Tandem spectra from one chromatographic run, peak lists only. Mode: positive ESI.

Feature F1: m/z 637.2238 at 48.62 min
133.097 8
199.140 4
221.173 25
223.165 4
229.782 25
238.224 5
251.751 14
265.008 8
273.832 13
295.743 11
309.282 9
313.280 9
317.771 6
319.921 18
326.384 5
339.268 4
341.844 42
353.343 5
357.255 16
363.798 23
364.406 9
385.788 16
407.905 10
429.879 4
480.779 7
502.955 8
516.269 11
525.018 100
527.126 4
570.971 5
577.418 4
591.680 8
593.196 26
608.618 7
615.124 27
628.609 8

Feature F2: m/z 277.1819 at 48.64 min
198.999 12
215.266 3
217.204 100
231.072 15
259.164 12

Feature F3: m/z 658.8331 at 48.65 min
133.162 3
177.102 6
207.836 3
221.244 7
251.821 7
265.225 4
309.184 4
317.726 4
353.342 4
355.007 6
376.808 7
383.346 6
398.699 5
399.403 3
421.001 8
442.902 7
465.027 3
516.561 5
525.096 47
526.039 7
605.963 7
606.624 8
628.181 10
629.223 4
641.401 5
642.280 4
648.869 5
650.027 100
650.681 62

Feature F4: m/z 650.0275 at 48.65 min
177.082 12
199.180 4
207.770 10
221.195 19
229.764 16
240.199 4
265.207 6
273.710 16
309.267 8
333.177 7
339.360 8
354.861 12
377.047 26
383.346 8
388.449 4
398.728 12
420.776 6
427.701 7
443.093 8
449.918 5
480.891 4
493.883 4
503.142 5
515.692 4
516.527 25
520.459 5
524.905 100
526.021 9
596.943 6
603.268 4
605.973 12
606.617 6
627.936 23
628.792 4
635.471 9
640.195 5

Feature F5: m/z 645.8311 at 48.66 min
177.197 4
221.271 4
229.744 5
251.901 4
273.756 5
295.843 4
313.269 4
317.818 3
341.923 7
357.391 5
363.999 10
385.722 4
407.957 4
516.301 3
525.099 23
525.902 5
593.312 7
615.292 6
627.220 4
628.283 5
636.683 8
637.318 100

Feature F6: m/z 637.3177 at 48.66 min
133.075 11
207.906 8
221.204 20
229.752 16
238.248 3
243.210 8
256.304 4
274.217 4
282.287 11
300.285 3
309.282 9
313.331 9
317.912 3
319.717 11
341.960 32
353.142 8
357.441 18
363.766 36
385.890 12
397.366 5
407.775 4
441.397 3
473.722 5
480.933 5
503.075 7
516.505 21
525.049 100
526.126 7
533.343 3
571.248 6
577.097 5
583.739 4
593.074 31
608.532 7
615.024 16
628.508 5

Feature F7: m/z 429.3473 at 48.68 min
216.898 4
235.084 100
269.112 5
336.397 8
366.388 4
382.308 15
383.386 5
384.306 58
385.334 14
409.321 4
410.416 3
411.333 9
412.146 13
429.349 4

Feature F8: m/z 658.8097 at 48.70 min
177.131 6
221.253 7
229.844 10
265.211 6
273.821 8
296.350 3
309.357 3
317.779 6
377.140 11
383.319 6
398.759 7
420.952 6
442.659 3
464.899 3
516.422 7
525.081 50
526.165 7
597.115 5
605.887 9
606.583 7
628.053 5
628.835 5
641.394 4
642.230 6
648.697 6
649.983 100
650.695 52
651.652 4

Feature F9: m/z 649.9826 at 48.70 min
133.152 8
177.117 11
221.221 15
229.759 28
243.253 11
265.155 10
273.014 4
274.010 19
309.197 6
339.362 17
353.209 6
354.957 19
361.965 4
376.880 20
383.222 5
398.276 7
398.919 8
420.684 8
426.833 7
462.423 4
481.010 9
503.007 10
506.554 6
515.480 5
524.871 100
525.649 30
584.373 9
597.370 6
603.207 6
604.523 5
605.885 20
606.681 5
608.543 7
628.384 24
629.447 4
635.360 4

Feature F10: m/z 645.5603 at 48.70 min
177.163 5
221.220 5
251.878 7
265.251 4
273.814 7
313.310 5
317.682 3
319.991 4
342.018 10
357.317 5
363.849 8
385.935 8
407.820 6
429.684 3
480.523 3
516.161 4
525.166 41
525.950 6
593.241 8
594.194 3
615.226 8
627.650 5
628.714 6
637.174 100
638.171 10

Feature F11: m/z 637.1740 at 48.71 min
177.163 24
199.102 9
221.175 36
221.791 9
243.185 12
251.723 16
265.256 19
269.239 7
273.817 21
282.342 7
295.781 29
309.260 18
313.365 14
317.720 8
319.915 25
341.821 45
363.935 39
385.755 17
397.348 7
401.262 10
407.932 13
430.275 8
451.795 8
458.833 8
480.500 16
485.327 7
502.858 8
516.626 33
524.877 100
525.686 39
563.816 10
577.145 10
584.103 10
593.207 31
615.169 25
616.067 10

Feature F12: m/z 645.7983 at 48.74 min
177.160 6
221.164 8
229.939 4
265.191 4
273.876 8
295.848 8
309.338 4
313.351 7
317.808 3
319.703 4
341.950 10
357.289 8
363.697 6
364.432 4
385.779 10
406.079 3
407.924 8
429.681 4
450.014 3
525.071 51
526.096 8
583.946 4
592.927 8
593.596 7
615.228 12
627.352 6
628.660 11
636.910 100
637.665 63
638.748 3

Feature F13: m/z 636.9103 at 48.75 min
133.091 19
177.150 19
177.968 8
199.221 14
229.955 28
243.227 12
265.189 21
273.834 28
295.675 25
309.225 20
313.281 24
316.812 6
319.729 27
320.340 7
341.779 52
353.226 10
357.262 28
358.371 8
363.944 48
385.821 29
408.024 7
429.848 16
450.014 15
480.770 14
502.981 7
516.463 27
524.867 100
525.503 32
526.116 6
533.338 8
577.375 11
592.946 24
593.672 8
608.472 12
615.248 41
616.252 8

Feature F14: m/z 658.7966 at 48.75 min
177.056 7
221.253 6
243.301 3
265.105 6
273.907 11
282.346 3
309.272 4
317.808 4
339.410 7
353.291 3
355.004 9
376.740 8
383.409 6
398.912 8
405.769 4
420.796 3
516.450 7
525.085 52
526.066 9
596.877 4
605.913 8
606.758 9
628.243 9
629.235 5
641.269 8
642.226 3
648.770 8
649.965 100
650.720 56

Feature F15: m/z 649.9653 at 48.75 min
133.150 4
177.077 9
207.791 11
221.095 14
228.818 4
238.223 3
243.233 5
251.840 18
265.170 7
273.771 23
277.300 4
282.150 4
286.777 5
309.227 5
317.868 3
353.285 6
354.864 16
376.856 15
383.382 9
397.159 3
441.150 4
442.709 7
445.658 5
470.951 4
472.019 3
489.456 6
502.933 5
506.609 6
516.513 8
525.070 100
526.063 8
539.908 4
550.541 4
603.380 4
605.930 11
628.117 15

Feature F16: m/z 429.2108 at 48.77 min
235.077 100
269.194 4
336.367 8
337.411 3
366.283 5
382.319 16
383.719 11
384.335 52
385.386 13
409.383 4
411.216 9
412.165 15

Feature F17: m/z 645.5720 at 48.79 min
177.218 4
221.189 5
229.744 4
265.313 4
273.765 7
295.688 5
313.284 5
319.854 3
341.816 6
357.241 5
364.017 11
385.897 6
516.221 4
525.087 41
525.950 4
540.103 4
593.215 11
614.945 5
615.609 4
627.573 7
628.707 6
637.160 100
638.156 9

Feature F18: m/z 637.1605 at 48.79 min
133.174 9
221.222 19
229.736 14
243.288 9
251.758 20
265.305 13
273.810 16
282.303 5
295.753 5
300.210 4
309.340 7
313.229 12
317.058 4
317.716 8
319.878 18
320.667 4
341.786 20
357.343 18
363.802 23
364.687 4
384.698 6
385.887 13
407.960 10
429.684 5
441.477 4
471.017 4
516.382 13
525.003 100
564.516 4
568.501 4
571.174 5
577.417 5
593.023 23
593.708 6
614.898 24
615.587 11

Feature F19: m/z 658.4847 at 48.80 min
177.132 8
207.835 5
221.168 10
229.861 8
265.227 7
273.842 12
295.723 9
309.212 4
317.839 7
339.389 13
353.161 4
355.039 8
376.948 13
383.363 6
398.926 11
420.852 5
421.476 6
471.465 4
486.722 4
503.071 4
516.494 6
524.852 44
525.608 32
597.206 4
605.909 9
606.691 7
608.498 4
628.310 13
635.394 5
640.704 4
641.394 7
642.235 5
647.567 4
649.167 16
650.013 100
650.656 44

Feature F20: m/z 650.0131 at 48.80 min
133.067 7
177.212 8
199.239 4
221.209 14
243.287 7
251.156 4
251.848 14
265.185 9
273.696 7
309.225 8
339.418 5
352.110 4
353.363 6
354.663 7
355.337 3
376.788 10
383.216 7
420.877 5
462.323 3
480.936 6
516.380 10
517.028 6
525.019 100
525.929 4
559.260 3
596.882 6
606.087 24
627.982 13
628.820 4

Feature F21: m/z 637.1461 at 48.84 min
133.151 9
177.211 20
199.234 6
207.759 5
221.181 19
229.752 31
243.147 9
265.261 7
273.788 21
283.262 10
309.333 11
317.723 11
319.889 16
341.842 32
353.145 10
357.280 21
363.969 28
386.139 12
407.924 9
419.319 8
428.094 6
436.404 6
441.237 7
463.399 8
480.512 6
483.847 6
516.097 16
516.841 7
524.838 100
525.493 20
584.046 5
593.006 30
615.243 20
616.158 6
621.354 6
628.456 6

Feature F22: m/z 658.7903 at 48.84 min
177.186 4
221.246 6
229.782 5
251.846 5
265.308 3
273.879 7
339.293 4
377.003 4
383.248 4
398.661 5
421.067 4
516.340 3
524.841 23
525.579 19
606.178 7
627.929 5
628.902 4
641.806 5
647.654 4
649.244 11
650.298 100

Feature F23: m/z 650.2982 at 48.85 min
177.136 8
221.147 21
243.264 5
251.871 12
265.212 11
273.788 22
282.214 4
295.727 7
309.275 7
327.313 4
339.227 6
353.156 6
354.817 6
376.870 12
383.202 7
397.091 4
398.816 9
420.882 5
426.891 4
441.101 4
443.041 4
472.247 4
480.935 5
506.498 6
508.931 4
516.419 12
517.177 5
524.970 100
525.696 17
575.319 4
594.715 6
606.307 23
608.551 5
628.018 10
628.638 7
635.542 6

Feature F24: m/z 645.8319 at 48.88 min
177.114 5
221.237 5
251.783 9
265.224 6
273.816 8
295.678 6
313.309 6
319.914 5
341.985 10
357.304 6
363.786 8
385.806 6
407.726 5
429.918 5
516.322 4
525.092 51
526.135 6
584.025 4
592.954 7
593.760 7
615.265 12
616.307 3
628.313 8
629.284 4
637.011 100
637.646 57
638.661 3

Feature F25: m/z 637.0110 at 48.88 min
207.779 8
221.215 38
223.238 6
251.134 6
251.737 43
264.737 11
273.801 36
282.154 13
295.840 11
309.333 15
313.246 22
316.876 6
319.961 13
326.351 8
341.740 60
353.232 17
357.162 17
360.883 10
363.871 42
385.697 14
407.848 27
430.087 6
441.453 8
445.314 9
480.489 10
504.951 7
516.366 35
524.877 100
525.577 67
561.983 8
568.530 6
577.318 7
593.166 42
615.214 40
617.383 7
621.397 7

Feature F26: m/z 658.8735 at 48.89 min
221.173 4
229.817 5
251.840 9
265.131 4
273.823 9
339.384 5
354.750 3
376.929 6
383.368 6
398.977 6
420.781 3
443.025 3
516.469 6
525.029 39
525.979 7
606.125 8
628.321 8
640.826 3
641.435 3
648.179 4
649.877 100
650.706 42

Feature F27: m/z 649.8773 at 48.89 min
133.154 7
177.166 14
221.171 8
221.965 3
229.757 10
251.729 20
265.305 5
273.757 9
283.228 5
309.247 5
317.968 4
333.131 4
339.239 14
340.235 3
353.110 3
354.907 16
375.354 7
376.681 13
377.310 4
383.258 9
398.963 10
442.145 6
443.248 4
502.989 5
516.103 13
524.974 100
525.995 6
530.531 4
550.485 4
553.484 3
595.752 4
596.877 4
605.991 12
628.247 25
635.719 10
640.766 6

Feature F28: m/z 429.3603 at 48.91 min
235.073 100
336.329 8
366.328 5
382.245 15
383.403 6
384.351 49
385.333 11
409.272 4
411.204 11
412.069 15

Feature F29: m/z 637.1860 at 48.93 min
133.053 7
177.116 5
221.183 21
229.754 22
265.190 13
269.304 4
272.330 3
273.816 13
309.270 8
313.364 16
317.874 3
319.878 11
341.976 24
353.256 5
357.184 9
361.771 4
364.036 29
385.745 19
397.193 3
407.871 7
427.801 4
429.910 5
480.793 4
489.378 4
516.326 16
525.036 100
525.997 8
593.175 19
615.220 40
617.554 3

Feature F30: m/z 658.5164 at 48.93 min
177.200 7
207.844 6
221.226 8
251.823 9
265.169 6
295.806 6
309.224 3
339.653 7
354.799 5
376.763 5
383.447 6
399.097 7
420.723 3
516.394 3
525.147 53
526.163 6
552.843 4
606.161 13
607.035 3
627.919 6
628.718 5
640.479 4
641.472 5
642.247 4
647.681 12
648.898 14
650.138 100
651.121 7

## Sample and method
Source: Halococcoides cellulosivorans
MS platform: LTQ XL
Run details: setting: hypersaline lake isolate; material: archaeal biomass lipid extract
Project: Lipidome of archaea From Hypersaline Lakes2
Keywords: amylolytic natronoarchaea, sulfur-respiring haloarchaea, hypersaline lakes, lipids, archaea
